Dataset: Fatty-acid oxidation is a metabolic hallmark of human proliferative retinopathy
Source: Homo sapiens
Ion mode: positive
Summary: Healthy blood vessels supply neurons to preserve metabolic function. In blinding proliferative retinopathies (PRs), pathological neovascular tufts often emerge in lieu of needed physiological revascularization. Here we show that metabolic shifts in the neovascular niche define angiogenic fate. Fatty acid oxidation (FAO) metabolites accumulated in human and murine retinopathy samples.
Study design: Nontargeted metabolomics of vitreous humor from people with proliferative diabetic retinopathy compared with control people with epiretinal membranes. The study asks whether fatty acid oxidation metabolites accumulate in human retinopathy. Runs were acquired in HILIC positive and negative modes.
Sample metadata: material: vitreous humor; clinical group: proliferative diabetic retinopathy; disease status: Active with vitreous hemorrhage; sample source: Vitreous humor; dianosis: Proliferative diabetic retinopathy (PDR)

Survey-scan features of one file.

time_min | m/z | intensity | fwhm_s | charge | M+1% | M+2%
2.46 | 303.134 | 1.3e5 | 6 | - | - | -
2.46 | 181.159 | 1.3e5 | 4 | - | - | -
2.46 | 93.070 | 1.3e5 | 7 | - | - | -
2.46 | 276.232 | 1.3e5 | 2 | - | - | -
2.46 | 299.139 | 1.3e5 | 7 | - | - | -
2.46 | 437.374 | 1.2e5 | 2 | - | - | -
2.46 | 452.182 | 1.1e5 | 2 | - | - | -
2.46 | 613.266 | 1.1e5 | 5 | - | - | -
2.46 | 542.214 | 1.1e5 | 4 | - | - | -
2.46 | 182.154 | 1.1e5 | 5 | - | - | -
2.46 | 510.187 | 1.0e5 | 9 | - | - | -
2.46 | 318.121 | 1.0e5 | 3 | - | - | -
2.47 | 153.055 | 3.4e5 | 4 | - | - | -
2.47 | 195.138 | 3.2e5 | 6 | - | - | -
2.47 | 85.065 | 2.3e5 | 10 | - | - | -
2.47 | 429.129 | 2.0e5 | 3 | - | - | -
2.47 | 289.249 | 1.4e5 | 2 | - | - | -
2.47 | 245.115 | 1.2e5 | 6 | - | - | -
2.47 | 156.040 | 1.3e6 | 4 | - | - | -
2.47 | 183.138 | 5.7e5 | 4 | - | - | -
2.47 | 165.127 | 3.3e5 | 4 | - | - | -
2.47 | 272.259 | 1.8e5 | 2 | - | - | -
2.47 | 116.107 | 1.6e5 | 5 | - | - | -
2.47 | 80.049 | 1.5e5 | 36 | - | - | -
2.47 | 228.160 | 1.2e5 | 5 | - | - | -
2.47 | 182.962 | 1.1e5 | 15 | - | - | -
2.48 | 231.072 | 1.6e6 | 4 | 1 | 9 | -
2.48 | 199.046 | 7.2e5 | 4 | - | - | -
2.48 | 333.145 | 7.0e5 | 8 | - | - | -
2.48 | 117.091 | 6.2e5 | 6 | - | - | -
2.48 | 206.066 | 5.3e5 | 4 | - | - | -
2.48 | 230.175 | 4.5e5 | 3 | - | - | -
2.48 | 218.154 | 4.4e5 | 3 | - | - | -
2.48 | 252.217 | 2.5e5 | 4 | - | - | -
2.49 | 224.186 | 3.5e5 | 5 | - | - | -
2.49 | 242.102 | 2.0e5 | 9 | - | - | -
2.49 | 139.042 | 1.8e5 | 6 | - | - | -
2.49 | 343.188 | 1.4e5 | 3 | - | - | -
2.50 | 229.141 | 5.5e5 | 5 | 1 | 11 | -
2.50 | 189.149 | 2.9e5 | 5 | - | - | -
2.50 | 217.057 | 1.9e5 | 7 | - | - | -
2.50 | 175.133 | 1.7e5 | 5 | - | - | -
2.50 | 146.045 | 1.4e5 | 5 | - | - | -
2.50 | 203.091 | 1.0e5 | 7 | - | - | -
2.51 | 366.067 | 1.7e6 | 10 | 1 | 13 | -
2.51 | 384.077 | 1.2e6 | 9 | - | - | -
2.51 | 398.093 | 6.7e5 | 3 | - | - | -
2.51 | 124.076 | 6.4e5 | 5 | - | - | -
2.51 | 186.149 | 4.7e5 | 7 | - | - | -
2.51 | 540.083 | 2.5e5 | 3 | - | - | -
2.51 | 169.122 | 2.0e5 | 10 | - | - | -
2.51 | 326.087 | 1.7e5 | 11 | - | - | -
2.51 | 227.212 | 1.5e5 | 3 | - | - | -
2.51 | 283.108 | 1.3e5 | 12 | - | - | -
2.51 | 244.227 | 1.1e5 | 4 | - | - | -
2.51 | 160.097 | 1.1e5 | 6 | - | - | -
2.51 | 211.079 | 1.1e5 | 10 | - | - | -
2.51 | 232.064 | 1.0e5 | 4 | - | - | -
2.51 | 223.115 | 1.0e5 | 4 | - | - | -
2.52 | 174.051 | 6.0e5 | 7 | - | - | -
2.52 | 312.093 | 2.5e5 | 12 | - | - | -
2.52 | 216.159 | 2.4e5 | 6 | - | - | -
2.52 | 334.148 | 1.4e5 | 8 | - | - | -
2.52 | 163.112 | 1.2e5 | 9 | - | - | -
2.53 | 152.071 | 8.0e5 | 9 | 1 | 9 | -
2.53 | 85.076 | 3.5e5 | 3 | - | - | -
2.53 | 181.122 | 3.2e5 | 5 | - | - | -
2.53 | 176.128 | 2.1e5 | 4 | - | - | -
2.53 | 140.071 | 1.8e5 | 16 | - | - | -
2.53 | 194.085 | 9.9e4 | 5 | - | - | -
2.54 | 210.076 | 8.7e5 | 14 | - | - | -
2.54 | 170.154 | 1.0e5 | 5 | - | - | -
2.55 | 228.087 | 1.7e6 | 14 | 1 | 10 | -
2.55 | 212.092 | 6.4e5 | 10 | - | - | -
2.55 | 192.050 | 4.1e5 | 15 | - | - | -
2.55 | 156.102 | 3.5e5 | 6 | - | - | -
2.55 | 242.175 | 2.0e5 | 5 | - | - | -
2.55 | 330.046 | 1.6e5 | 13 | - | - | -
2.55 | 385.081 | 1.2e5 | 10 | - | - | -
2.55 | 204.138 | 1.1e5 | 5 | - | - | -
2.55 | 214.085 | 1.0e5 | 21 | - | - | -
2.56 | 424.363 | 1.3e5 | 12 | - | - | -
2.56 | 381.311 | 1.2e5 | 28 | - | - | -
2.57 | 210.061 | 1.3e5 | 13 | - | - | -
2.58 | 173.117 | 1.3e6 | 8 | - | - | -
2.58 | 137.096 | 1.2e6 | 9 | 1 | 9 | -
2.58 | 194.115 | 1.9e5 | 8 | - | - | -
2.58 | 163.042 | 1.7e5 | 9 | - | - | -
2.59 | 127.112 | 3.8e5 | 9 | - | - | -
2.59 | 71.049 | 1.6e5 | 8 | - | - | -
2.60 | 174.040 | 2.9e5 | 16 | - | - | -
2.60 | 502.374 | 1.2e5 | 10 | - | - | -
2.60 | 138.091 | 1.1e5 | 120 | - | - | -
2.60 | 119.086 | 1.1e6 | 21 | 1 | 9 | -
2.60 | 181.053 | 4.3e5 | 9 | - | - | -
2.60 | 102.091 | 3.5e5 | 8 | - | - | -
2.60 | 184.133 | 3.0e5 | 8 | - | - | -
2.60 | 167.020 | 2.7e5 | 28 | - | - | -
2.60 | 348.056 | 2.5e5 | 13 | - | - | -
2.60 | 363.155 | 2.4e5 | 16 | 1 | 30 | -
2.60 | 383.093 | 1.9e5 | 13 | - | - | -
2.60 | 180.102 | 1.6e5 | 15 | - | - | -
2.60 | 217.191 | 1.3e5 | 9 | - | - | -
2.60 | 372.093 | 1.2e5 | 9 | - | - | -
2.60 | 174.121 | 1.2e5 | 9 | - | - | -
2.61 | 318.228 | 1.4e5 | 7 | - | - | -
2.62 | 85.076 | 6.2e5 | 4 | - | - | -
2.62 | 154.123 | 1.1e5 | 12 | - | - | -
2.64 | 196.060 | 5.6e5 | 14 | 1 | 11 | -
2.64 | 539.151 | 1.5e5 | 16 | - | - | -
2.65 | 465.190 | 4.6e5 | 12 | - | - | -
2.65 | 89.071 | 1.3e5 | 13 | - | - | -
2.65 | 194.081 | 1.2e5 | 12 | - | - | -
2.66 | 99.055 | 1.0e5 | 10 | - | - | -
2.67 | 362.143 | 3.7e5 | 18 | 1 | 12 | -
2.67 | 507.161 | 1.7e5 | 16 | 1 | 39 | -
2.67 | 229.034 | 9.9e4 | 11 | - | - | -
2.67 | 105.034 | 5.1e5 | 11 | - | - | -
2.67 | 170.096 | 1.4e5 | 163 | - | - | -
2.68 | 200.092 | 4.3e5 | 27 | - | - | -
2.68 | 466.198 | 2.0e5 | 14 | - | - | -
2.68 | 172.146 | 1.0e5 | 8 | - | - | -
2.69 | 188.128 | 9.6e5 | 10 | - | - | -
2.69 | 181.159 | 1.6e5 | 8 | - | - | -
2.69 | 368.083 | 1.4e5 | 14 | - | - | -
2.70 | 216.196 | 9.9e5 | 8 | 1 | 11 | -
2.70 | 121.028 | 4.1e5 | 13 | - | - | -
2.70 | 242.126 | 1.8e5 | 9 | - | - | -
2.71 | 158.118 | 8.1e5 | 12 | 1 | 9 | -
2.71 | 180.065 | 7.1e5 | 14 | - | - | -
2.71 | 125.096 | 5.3e5 | 13 | - | - | -
2.71 | 124.112 | 5.2e5 | 9 | 1 | 9 | -
2.71 | 123.080 | 3.4e5 | 6 | - | - | -
2.71 | 302.102 | 3.3e5 | 24 | - | - | -
2.71 | 177.039 | 2.6e5 | 9 | - | - | -
2.71 | 210.149 | 2.1e5 | 26 | - | - | -
2.71 | 344.207 | 1.9e5 | 14 | - | - | -
2.71 | 475.135 | 1.8e5 | 17 | - | - | -
2.71 | 260.113 | 1.7e5 | 18 | - | - | -
2.71 | 141.018 | 1.4e5 | 10 | - | - | -
2.72 | 273.169 | 6.3e5 | 9 | 1 | 15 | -
2.72 | 298.274 | 5.0e5 | 8 | 1 | 17 | -
2.72 | 245.174 | 1.5e5 | 9 | - | - | -
2.73 | 142.123 | 1.2e6 | 12 | 1 | 9 | -
2.73 | 149.027 | 4.1e5 | 8 | - | - | -
2.73 | 316.285 | 2.4e5 | 7 | 1 | 21 | -
2.73 | 266.102 | 1.8e5 | 18 | - | - | -
2.73 | 226.107 | 1.3e5 | 15 | - | - | -
2.73 | 280.264 | 1.2e5 | 7 | - | - | -
2.74 | 85.028 | 1.5e5 | 17 | - | - | -
2.74 | 153.091 | 6.8e5 | 12 | - | - | -
2.74 | 141.091 | 4.2e5 | 15 | - | - | -
2.74 | 199.168 | 1.7e5 | 10 | - | - | -
2.75 | 319.129 | 2.9e5 | 17 | 1 | 24 | -
2.75 | 199.060 | 2.3e5 | 15 | - | - | -
2.75 | 167.034 | 1.3e5 | 17 | - | - | -
2.75 | 259.189 | 1.2e5 | 27 | - | - | -
2.75 | 234.134 | 1.1e5 | 23 | - | - | -
2.76 | 299.149 | 1.7e6 | 14 | 1 | 15 | -
2.76 | 171.121 | 6.7e5 | 10 | - | - | -
2.76 | 152.107 | 5.9e5 | 10 | 1 | 10 | -
2.76 | 171.065 | 1.1e5 | 19 | - | - | -
2.77 | 129.055 | 1.2e6 | 14 | 1 | 6 | -
2.77 | 107.086 | 8.4e5 | 14 | - | - | -
2.77 | 147.065 | 6.5e5 | 14 | - | - | -
2.77 | 83.049 | 1.8e5 | 14 | - | - | -
2.77 | 206.102 | 1.4e5 | 13 | - | - | -
2.78 | 198.076 | 8.3e5 | 29 | 1 | 9 | -
2.78 | 124.076 | 4.7e5 | 9 | 1 | 10 | -
2.78 | 111.044 | 4.1e5 | 16 | - | - | -
2.78 | 189.076 | 3.2e5 | 18 | - | - | -
2.78 | 237.043 | 1.2e5 | 3 | - | - | -
2.78 | 228.983 | 1.2e5 | 46 | - | - | -
2.78 | 185.050 | 1.1e5 | 58 | - | - | -
2.79 | 251.185 | 2.5e5 | 15 | - | - | -
2.79 | 244.154 | 1.7e5 | 13 | - | - | -
2.79 | 496.421 | 1.1e5 | 13 | - | - | -
2.79 | 188.092 | 9.9e4 | 14 | - | - | -
2.81 | 282.082 | 1.3e6 | 13 | 1 | 11 | -
2.81 | 247.045 | 1.0e5 | 12 | - | - | -
2.84 | 223.027 | 1.8e6 | 6 | 1 | 7 | -
2.85 | 193.144 | 2.6e5 | 15 | - | - | -
2.85 | 156.102 | 2.2e5 | 16 | - | - | -
2.85 | 138.058 | 1.1e5 | 13 | - | - | -
2.86 | 265.056 | 1.7e5 | 13 | - | - | -
2.87 | 234.097 | 2.0e5 | 17 | - | - | -
2.88 | 245.096 | 1.4e5 | 14 | - | - | -
2.88 | 359.160 | 5.4e5 | 9 | 1 | 22 | -
2.88 | 363.119 | 3.2e5 | 27 | - | - | -
2.89 | 200.988 | 3.4e5 | 41 | - | - | -
2.91 | 301.004 | 3.2e5 | 42 | - | - | -
2.91 | 183.042 | 2.0e5 | 5 | - | - | -
2.92 | 259.093 | 3.1e5 | 20 | - | - | -
2.95 | 127.050 | 1.6e6 | 20 | - | - | -
2.96 | 224.026 | 1.1e5 | 25 | - | - | -
2.97 | 183.042 | 1.8e5 | 7 | - | - | -
2.97 | 468.390 | 1.3e5 | 18 | - | - | -
2.98 | 181.053 | 3.0e5 | 16 | - | - | -
2.98 | 384.083 | 2.7e5 | 12 | - | - | -
2.98 | 152.009 | 1.7e5 | 28 | - | - | -
